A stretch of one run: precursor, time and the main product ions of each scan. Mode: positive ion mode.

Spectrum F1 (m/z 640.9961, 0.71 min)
640.9995 100; 496.7777 62; 404.4043 59; 415.9816 59; 253.0854 55; 418.2638 55; 562.6182 55; 246.9224 52; 595.9599 50; 569.8010 48

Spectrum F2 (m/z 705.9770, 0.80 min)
644.0078 100; 602.0195 15; 645.0207 14; 290.9734 8; 365.9987 8; 670.8889 8; 311.9530 7; 80.9481 7; 115.0350 7; 355.1365 7

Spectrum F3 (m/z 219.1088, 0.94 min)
217.1054 100; 109.0925 33; 188.9238 31; 132.1035 27; 177.1638 25; 192.8979 23; 193.0602 19; 127.0916 18; 178.9187 17

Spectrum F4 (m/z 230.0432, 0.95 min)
230.0426 100; 196.1447 50; 127.9716 35; 185.9662 32; 144.1019 28; 167.0184 28

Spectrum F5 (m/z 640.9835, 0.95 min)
602.0156 100; 140.8690 46; 622.0292 45; 289.8386 44; 255.9200 40; 269.9712 36; 517.9943 36; 248.9873 34; 582.0222 33; 524.4514 32

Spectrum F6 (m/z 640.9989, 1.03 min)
640.9977 100; 601.1011 45; 491.3016 39; 599.1574 38; 434.1022 35; 352.9291 32; 415.9809 29; 617.9614 27; 637.9482 27; 512.8610 26

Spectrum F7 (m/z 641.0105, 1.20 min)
602.0353 100; 352.0264 49; 478.0115 43; 623.9984 43; 329.9604 42; 573.9691 42; 456.9909 39; 582.0096 39; 582.4439 39; 309.9469 36

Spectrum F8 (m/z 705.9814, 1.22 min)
644.0099 100; 644.9913 18; 86.0976 12; 540.0110 8; 87.0849 7; 216.9227 7; 676.4183 7; 468.7758 6; 512.4911 6; 582.0038 6

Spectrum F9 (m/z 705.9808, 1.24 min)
644.0137 100; 705.9773 44; 645.0182 40; 602.0235 33; 677.9866 14; 603.0457 11; 185.0243 11; 627.5118 10; 416.9514 9; 539.6136 9

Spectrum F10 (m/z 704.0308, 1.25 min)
644.0123 100; 602.0237 23; 645.0176 13; 537.9316 11; 517.9977 11; 393.1652 10; 250.9515 9; 603.0493 8; 685.9937 8; 552.8415 8

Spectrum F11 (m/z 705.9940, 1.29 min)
644.0135 100; 540.0078 15; 85.0519 11; 618.8040 10; 685.9780 10; 115.9539 9; 406.7703 8; 337.2252 8; 168.0058 8; 646.0081 8

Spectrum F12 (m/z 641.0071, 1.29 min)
602.0272 100; 451.7363 69; 229.9300 58; 603.0252 55; 637.9680 53; 449.2529 48; 410.9785 45; 641.0042 44; 297.9434 42; 477.9860 41

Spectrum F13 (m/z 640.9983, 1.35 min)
641.0027 100; 602.7358 32; 602.0184 28; 167.9403 26; 582.0082 25; 528.2463 23; 342.8839 21; 580.4144 21; 619.9447 21; 486.9047 19

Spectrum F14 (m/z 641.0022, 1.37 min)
252.9228 100; 379.1008 100; 443.1084 93; 576.9456 85; 588.7687 81; 558.0325 76; 377.8622 66; 226.9176 63; 493.5875 61; 286.8405 59

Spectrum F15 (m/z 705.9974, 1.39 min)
644.0103 100; 645.9999 21; 602.0172 19; 643.9295 17; 330.9447 12; 442.7363 12; 336.9390 11; 419.2737 9; 640.9860 9; 610.1676 8

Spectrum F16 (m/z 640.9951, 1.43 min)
602.0259 100; 615.0387 42; 222.9664 39; 229.9721 38; 202.9360 37; 377.8150 37; 638.9869 37; 444.5380 34; 455.9348 34; 579.3867 33

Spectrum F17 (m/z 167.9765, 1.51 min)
84.9608 100; 125.9881 32; 143.9959 27; 102.9693 17; 126.9874 15; 150.0586 11; 120.9718 8; 149.1319 8; 109.1043 7; 167.9783 7

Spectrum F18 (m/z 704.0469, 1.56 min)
644.0105 100; 602.0187 15; 466.1917 9; 372.9653 8; 623.0198 8; 659.9907 8; 582.0181 7; 290.9303 7; 365.9437 7; 685.9582 7

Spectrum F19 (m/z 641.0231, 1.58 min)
637.9800 100; 602.0271 86; 539.5949 71; 120.9751 69; 371.9688 69; 269.9420 67; 520.0090 65; 298.9507 63; 148.0341 53; 453.9893 49

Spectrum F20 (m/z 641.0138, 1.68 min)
641.0062 100; 602.0314 80; 411.8123 27; 603.0311 22; 573.0958 21; 540.0023 20; 548.8123 17; 563.9026 17; 413.7642 17; 491.7814 17

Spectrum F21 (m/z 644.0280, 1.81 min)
641.0106 100; 602.0349 46; 598.3190 31; 582.0134 24; 496.7980 19; 588.5608 19; 355.8602 19; 445.0620 17; 569.0992 17; 371.9733 16

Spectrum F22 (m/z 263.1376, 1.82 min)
261.1290 100; 263.1362 49; 169.9728 14; 224.8804 10; 143.0029 10; 105.0684 10; 247.0596 9; 260.9662 9; 154.9388 8; 172.9883 8

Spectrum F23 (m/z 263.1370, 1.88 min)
261.1297 100; 263.1347 15; 159.0449 8; 179.0007 7; 187.8290 5; 238.9339 5; 118.0779 5; 261.0823 5; 199.8695 4

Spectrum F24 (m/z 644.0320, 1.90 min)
641.0059 100; 642.0032 62; 603.0454 38; 561.9894 27; 602.0233 26; 353.0241 23; 570.0730 23; 298.1304 22; 537.8279 21; 228.8748 20

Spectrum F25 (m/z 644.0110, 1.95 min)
644.0109 100; 602.0245 11; 640.9956 8; 641.5167 7; 323.2271 5; 321.3918 5; 378.9954 4; 581.9862 4; 225.9724 4; 598.9682 4

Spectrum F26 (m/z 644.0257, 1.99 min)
640.9932 100; 373.9770 82; 641.5030 75; 422.9110 66; 517.9962 66; 272.9472 60; 369.1074 52; 641.2611 52; 397.9579 49; 601.3482 49

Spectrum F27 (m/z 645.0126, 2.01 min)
603.1982 100; 342.9649 87; 481.0154 76; 642.5244 76; 275.9585 69; 440.2168 60; 463.9185 60; 496.7111 58; 551.1258 58; 358.8417 56

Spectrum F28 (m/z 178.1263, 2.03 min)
178.1241 100; 130.9934 13; 146.0606 9; 91.0559 7; 158.9609 6; 172.9490 5

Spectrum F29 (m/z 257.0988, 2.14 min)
257.1010 100; 239.1437 16; 160.1054 10; 233.9356 9; 213.0678 8; 157.9616 8; 162.0296 8; 253.8860 8; 238.1760 8; 250.9419 8

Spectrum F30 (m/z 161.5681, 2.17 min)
139.0522 100; 148.0585 29; 124.9937 26; 113.0404 25; 126.0432 23; 141.0456 22; 152.0594 21; 98.9752 20; 115.0575 20; 139.9810 20

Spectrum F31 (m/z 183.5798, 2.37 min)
139.0516 100; 97.9710 41; 161.0681 30; 159.9662 29; 148.0574 26; 113.9648 24; 181.0367 21; 138.9504 17; 145.0163 17; 121.0649 16

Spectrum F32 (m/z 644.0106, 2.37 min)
644.0125 100; 602.0250 20; 490.0318 7; 641.5135 7; 579.9501 6; 302.0334 6; 451.7704 6; 611.6028 5; 642.0195 5; 458.7985 5

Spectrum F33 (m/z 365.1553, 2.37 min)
363.1618 100; 365.1556 15; 305.1610 8; 306.1639 3

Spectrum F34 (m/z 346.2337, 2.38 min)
327.2003 100; 133.0857 37; 328.2034 27; 89.0594 24; 177.1107 17; 344.2263 6; 239.1502 5; 329.2045 5; 134.0890 3; 283.1685 3

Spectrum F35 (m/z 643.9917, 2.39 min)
641.0049 100; 641.5079 81; 318.9790 51; 356.8538 47; 407.0755 47; 602.0114 47; 206.9290 45; 385.0580 45; 641.3096 45; 330.0235 42

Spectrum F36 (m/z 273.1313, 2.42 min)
273.1330 100; 193.0072 10; 181.0170 9; 231.1226 8; 165.0005 8; 186.1344 7; 242.1007 7; 158.0671 6; 238.2286 6; 244.9782 6

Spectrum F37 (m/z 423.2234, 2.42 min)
423.2210 100; 331.2264 17; 265.1484 17; 276.0422 15; 421.2216 13; 258.1076 9; 140.9827 9; 162.0790 9; 341.1727 9; 308.1519 8

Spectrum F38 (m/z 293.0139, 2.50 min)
293.0154 100; 194.1460 12; 202.1751 9; 167.0679 9; 215.1521 8; 219.0826 7; 187.0251 6; 291.1393 6; 212.9857 6; 202.1098 5

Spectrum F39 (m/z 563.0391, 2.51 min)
293.0133 100; 295.0118 13; 294.0158 10; 481.2596 5; 292.0915 4; 450.1224 4; 308.9786 3; 370.1714 3; 381.9571 3; 206.0820 3

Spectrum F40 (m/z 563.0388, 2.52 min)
293.0142 100; 295.0122 13; 294.0159 10; 481.2591 8; 271.0376 5; 345.8521 5; 172.1179 4; 541.0518 4; 465.4972 4; 240.9264 3

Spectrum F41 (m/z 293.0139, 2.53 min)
293.0106 100; 193.1449 13; 116.0763 8; 179.1045 8; 134.0968 8; 231.1031 8; 242.0711 7; 275.2501 7; 250.1457 7; 80.0606 7

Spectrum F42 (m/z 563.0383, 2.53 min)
293.0136 100; 482.2753 23; 294.0250 16; 344.9893 7; 270.9300 6; 267.0965 6; 195.0271 6; 425.0014 5; 445.1012 5; 275.0792 5

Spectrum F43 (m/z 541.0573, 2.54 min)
271.0321 100; 156.0093 44; 352.1216 10; 344.0674 10; 255.9953 10; 239.9740 9; 507.5141 9; 447.1798 9; 381.9433 8; 346.1529 7

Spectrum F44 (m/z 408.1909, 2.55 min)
408.1923 100; 349.1849 63; 223.9374 11; 389.2098 9; 130.0858 9; 192.0804 9; 343.1097 8; 136.9192 7; 378.9945 7; 180.0799 7

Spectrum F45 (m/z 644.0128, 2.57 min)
644.0077 100; 640.9998 21; 642.0664 16; 201.0428 14; 227.8986 11; 491.1247 11; 641.1957 11; 549.3254 11; 582.0220 10; 264.9753 10

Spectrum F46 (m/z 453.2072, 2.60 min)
453.2086 100; 451.2157 97; 309.8884 6; 306.1724 6; 397.2017 6; 407.0855 5; 407.1904 5; 336.8563 5; 215.9727 5; 127.0870 5

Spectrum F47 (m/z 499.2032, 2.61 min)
453.2001 100; 277.0950 18; 454.2086 16; 233.0670 13; 447.3047 10; 175.1082 9; 251.0753 9; 480.5130 9; 157.0965 8; 409.1723 8

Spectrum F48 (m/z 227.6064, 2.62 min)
183.0777 100; 161.0651 95; 205.0932 93; 189.0447 72; 207.0543 61; 139.0524 44; 181.0405 37; 205.0478 35; 145.0176 34; 163.0253 27

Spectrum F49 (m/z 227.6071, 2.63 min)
205.0918 100; 161.0641 56; 207.0560 42; 183.0795 36; 142.9991 25; 189.0433 25; 149.0224 22; 181.0365 19; 100.9919 15; 167.1055 12

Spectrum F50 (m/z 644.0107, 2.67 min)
644.0079 100; 640.9983 22; 602.0180 15; 353.1636 9; 604.9561 8; 419.0740 7; 493.3042 7; 516.0098 7; 564.9915 7; 117.0667 7

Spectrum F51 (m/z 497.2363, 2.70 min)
497.2369 100; 495.2409 81; 494.2799 14; 168.0153 6; 107.0823 5; 231.0854 5; 479.4948 5; 449.5466 5; 495.1483 5; 391.0103 5

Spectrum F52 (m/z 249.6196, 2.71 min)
227.1046 100; 161.0650 68; 205.0860 37; 233.0693 34; 207.0544 33; 183.0750 23; 237.0495 21; 181.0396 18; 129.1409 16; 193.1239 15

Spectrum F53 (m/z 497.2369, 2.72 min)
495.2424 100; 497.2365 74; 437.2422 8; 494.2770 5; 451.2173 4; 272.0681 4; 216.9231 4; 134.0961 3; 163.0289 3; 319.1321 3

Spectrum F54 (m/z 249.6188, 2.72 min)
227.1037 100; 233.0650 98; 183.0768 96; 189.0431 78; 207.0507 54; 163.0278 46; 187.0274 34; 205.0918 30; 161.0652 26; 196.0884 24

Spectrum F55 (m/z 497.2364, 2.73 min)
495.2417 100; 497.2353 30; 437.2346 11

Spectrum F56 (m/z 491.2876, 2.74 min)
473.2585 100; 103.0388 90; 474.2654 51; 133.0845 47; 491.2833 35; 89.0609 28; 437.2363 28; 177.1100 20; 455.2456 11; 385.2138 10

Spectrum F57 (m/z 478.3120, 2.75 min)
459.2797 100; 476.3067 49; 89.0597 48; 133.0857 41; 177.1125 29; 460.2860 26; 415.2589 5; 353.2170 5; 461.2843 5; 371.2297 4

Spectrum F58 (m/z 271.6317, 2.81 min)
249.1179 100; 207.0548 32; 145.0161 30; 233.0690 30; 251.0787 25; 163.0312 23; 205.0909 19; 183.0764 18; 161.0656 16; 227.1021 11

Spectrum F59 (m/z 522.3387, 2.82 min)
503.3061 100; 520.3331 92; 133.0858 57; 89.0597 52; 177.1124 24; 504.3109 24; 265.1631 6; 221.1396 6; 522.3345 5; 134.0896 5

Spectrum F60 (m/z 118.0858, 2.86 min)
118.0876 100; 76.9279 8; 106.9489 7; 97.9851 5

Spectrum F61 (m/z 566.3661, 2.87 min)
564.3589 100; 547.3317 64; 133.0855 28; 89.0600 24; 548.3346 16; 177.1121 13; 566.3660 6; 549.3392 5; 221.1367 3; 87.0446 2

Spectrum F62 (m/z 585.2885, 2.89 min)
585.2936 100; 583.2913 64; 525.2783 6; 583.1968 5; 203.0387 4; 333.1219 4; 541.7175 4; 231.0671 4; 326.2538 4; 459.0709 3

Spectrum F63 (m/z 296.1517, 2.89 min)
296.1550 100; 117.0697 10; 294.1449 10; 250.1204 8; 265.1265 7; 111.0426 7; 129.1058 7; 209.0508 7; 145.0219 6; 220.9384 6

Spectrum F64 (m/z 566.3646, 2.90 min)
564.3593 100; 547.3336 71; 89.0600 30; 133.0857 30; 548.3346 16; 177.1124 14; 566.3690 6; 221.1376 5; 549.3408 5; 265.1628 3

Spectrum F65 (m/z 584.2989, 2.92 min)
584.2974 100; 525.2876 39; 526.2889 13; 426.9897 4; 227.0219 4; 274.1103 4; 298.1697 4; 301.1302 3; 556.4355 3; 105.0318 3

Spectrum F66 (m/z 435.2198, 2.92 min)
435.2188 100; 294.0859 5; 314.0903 5; 151.0658 5; 227.0109 5; 244.1102 5; 380.8652 5; 411.0543 5; 367.9583 4; 425.1752 4

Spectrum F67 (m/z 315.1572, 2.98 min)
315.1559 100; 251.0789 8; 189.0423 8; 293.1476 7; 240.1095 7; 207.0535 6; 233.0716 6; 161.0683 6; 277.0988 6; 196.0894 5

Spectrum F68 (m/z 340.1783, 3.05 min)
340.1779 100; 338.1683 3; 265.0732 3; 232.1286 2; 221.1422 2; 277.7834 2; 133.0866 2; 211.1182 2; 89.0602 2; 159.0674 2

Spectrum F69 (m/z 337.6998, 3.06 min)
144.0765 100; 89.0592 63; 188.1037 60; 133.0843 58; 315.1583 50; 166.0919 43; 277.1010 27; 336.1449 24; 240.1153 19; 283.9725 18

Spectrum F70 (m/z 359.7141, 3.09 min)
89.0603 100; 133.0849 98; 166.0900 81; 188.1029 63; 144.0771 57; 351.1975 57; 210.1169 41; 221.1392 25; 177.1134 20; 155.0997 17

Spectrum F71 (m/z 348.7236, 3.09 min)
89.0601 100; 133.0857 81; 177.1128 50; 340.2070 17; 144.0770 15; 199.1233 13; 221.1418 13; 111.0751 11; 80.0552 11; 210.1201 11

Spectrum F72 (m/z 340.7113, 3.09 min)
89.0596 100; 133.0855 74; 177.1142 35; 155.0995 30; 80.0553 26; 87.0424 14; 102.0684 12; 124.0804 11; 134.0896 7; 221.1401 6

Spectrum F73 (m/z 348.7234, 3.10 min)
133.0861 100; 89.0607 79; 177.1127 65; 199.1254 39; 221.1374 29; 102.0691 26; 155.1000 22; 111.0723 21; 340.2106 20; 124.0820 18

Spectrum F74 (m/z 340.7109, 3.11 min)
89.0597 100; 133.0855 72; 177.1100 30; 80.0558 21; 155.0977 17; 102.0677 14; 134.0904 8; 175.1051 7; 221.1470 7; 199.1261 7

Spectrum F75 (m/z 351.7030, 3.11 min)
89.0583 100; 133.0860 74; 144.0782 43; 188.1026 42; 166.0917 42; 177.1092 36; 221.1422 18; 210.1151 18; 134.0906 16; 349.2054 16

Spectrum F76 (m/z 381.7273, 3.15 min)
89.0594 100; 133.0853 87; 166.0899 64; 188.1031 53; 373.2123 50; 144.0775 50; 210.1138 46; 177.1134 44; 232.1302 29; 221.1354 23

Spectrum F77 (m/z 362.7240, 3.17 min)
133.0855 100; 89.0599 83; 177.1138 48; 155.1021 28; 221.1402 28; 146.0936 15; 124.0788 14; 87.0450 11; 102.0684 10; 80.0555 9

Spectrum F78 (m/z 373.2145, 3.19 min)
89.0589 100; 133.0851 35; 177.1082 29; 166.0909 27; 144.0775 24; 348.9803 12; 348.0074 11; 222.1309 10; 331.0009 10; 120.9762 9

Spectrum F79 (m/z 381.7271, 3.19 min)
89.0591 100; 144.0765 45; 166.0912 28; 373.2144 27; 188.1034 25; 133.0838 21; 80.0564 17; 134.0884 14; 177.1133 13; 221.1407 12

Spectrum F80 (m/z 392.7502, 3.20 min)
89.0595 100; 133.0868 65; 177.1088 48; 221.1409 26; 199.1246 21; 243.1537 17; 155.0982 14; 384.2317 12; 391.1915 12; 166.0891 11

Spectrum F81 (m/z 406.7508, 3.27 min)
89.0604 100; 133.0850 69; 177.1117 50; 155.1000 44; 221.1392 28; 102.0677 17; 80.0548 15; 199.1270 11; 124.0775 9; 265.1612 8

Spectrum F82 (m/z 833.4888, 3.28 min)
829.5207 100; 830.5117 73; 89.0610 44; 812.4844 29; 831.5180 29; 693.1653 22; 627.9141 18; 133.0857 15; 696.9133 15; 320.0777 14

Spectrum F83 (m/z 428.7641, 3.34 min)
89.0601 100; 133.0849 61; 177.1110 35; 155.0968 26; 102.0668 18; 221.1374 16; 168.1059 15; 146.0952 12; 90.0623 10; 111.0759 10

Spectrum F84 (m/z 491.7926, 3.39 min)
483.2809 100; 133.0849 80; 89.0601 50; 232.1293 43; 177.1120 42; 483.7781 32; 166.0909 30; 188.1003 28; 221.1382 27; 210.1168 24

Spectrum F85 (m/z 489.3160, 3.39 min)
89.0595 100; 483.2809 80; 133.0872 79; 221.1361 45; 210.1161 43; 177.1109 42; 480.8039 42; 472.2855 34; 481.3097 29; 265.1638 27

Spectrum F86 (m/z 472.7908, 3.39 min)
133.0857 100; 89.0607 69; 177.1132 63; 155.0986 32; 221.1358 17; 199.1276 16; 80.0556 15; 87.0442 13; 168.1059 12; 124.0817 10

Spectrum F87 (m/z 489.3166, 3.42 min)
89.0599 100; 133.0852 65; 177.1127 38; 193.0503 29; 221.1393 22; 144.0776 22; 188.1059 16; 481.2957 14; 483.2803 14; 265.1666 13

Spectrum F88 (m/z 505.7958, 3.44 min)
89.0591 100; 133.0855 89; 177.1123 61; 221.1386 38; 210.1157 32; 188.1023 25; 199.1287 25; 232.1278 19; 144.0752 19; 155.1004 18

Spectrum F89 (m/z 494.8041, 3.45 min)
89.0596 100; 133.0857 86; 177.1107 41; 221.1362 22; 199.1269 20; 155.0997 16; 102.0690 15; 146.0942 14; 483.2832 12; 80.0565 10

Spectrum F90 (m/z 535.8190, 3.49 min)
535.8167 100; 527.3073 98; 89.0595 95; 133.0852 94; 524.8308 42; 193.0486 41; 177.1123 40; 188.1032 34; 527.8079 32; 166.0901 31

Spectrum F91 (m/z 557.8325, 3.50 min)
89.0602 100; 557.8284 85; 133.0871 71; 549.3124 54; 177.1100 50; 546.8400 50; 549.8266 39; 547.3446 33; 210.1179 24; 144.0786 23

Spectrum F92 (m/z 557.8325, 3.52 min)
133.0853 100; 557.8288 90; 177.1130 79; 89.0598 78; 549.3184 72; 549.8210 47; 221.1384 30; 547.3440 28; 276.1573 26; 232.1309 24

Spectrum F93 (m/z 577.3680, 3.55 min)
89.0598 100; 133.0853 96; 568.8542 58; 571.3355 55; 177.1104 43; 188.1035 39; 193.0499 36; 571.8370 30; 232.1285 27; 569.3591 24

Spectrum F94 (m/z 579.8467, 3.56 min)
579.8430 100; 89.0596 98; 133.0857 83; 571.3325 75; 177.1128 61; 571.8344 58; 193.0499 45; 568.8538 35; 221.1390 25; 254.1403 25

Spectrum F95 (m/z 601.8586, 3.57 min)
601.8600 100; 133.0855 69; 89.0590 57; 593.3514 38; 590.8655 38; 177.1105 32; 599.3790 27; 593.8496 26; 591.3735 23; 276.1540 21

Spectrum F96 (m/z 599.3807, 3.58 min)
133.0871 100; 89.0596 98; 177.1125 76; 599.3801 57; 593.3474 56; 590.8694 53; 591.3622 40; 166.0914 38; 210.1183 33; 188.1045 32

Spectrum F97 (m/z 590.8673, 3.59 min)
133.0857 100; 89.0594 81; 589.3095 51; 177.1130 51; 221.1406 27; 582.3575 25; 210.1147 24; 188.1029 23; 199.1264 23; 87.0466 16

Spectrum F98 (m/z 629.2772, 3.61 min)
626.3494 100; 629.2741 67; 626.8512 50; 627.3539 18; 87.0435 3; 532.7521 3; 609.2658 3; 627.4409 3; 572.3295 2; 205.2148 2

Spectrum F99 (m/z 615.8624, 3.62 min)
89.0595 100; 133.0855 66; 177.1127 61; 221.1402 24; 232.1292 20; 265.1688 19; 188.1011 17; 166.0934 15; 612.8820 15; 247.9297 13

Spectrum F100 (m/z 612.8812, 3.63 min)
89.0590 100; 133.0849 70; 611.3262 35; 177.1140 33; 232.1296 19; 131.0716 15; 210.1156 14; 612.8781 14; 80.0532 13; 309.1927 13

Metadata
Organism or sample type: Homo sapiens
Mass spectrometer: maXis
Study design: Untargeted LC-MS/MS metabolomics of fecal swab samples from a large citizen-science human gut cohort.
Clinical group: healthy
Material: feces
Extract: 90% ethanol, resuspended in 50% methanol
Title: AmericanGut3K dataset
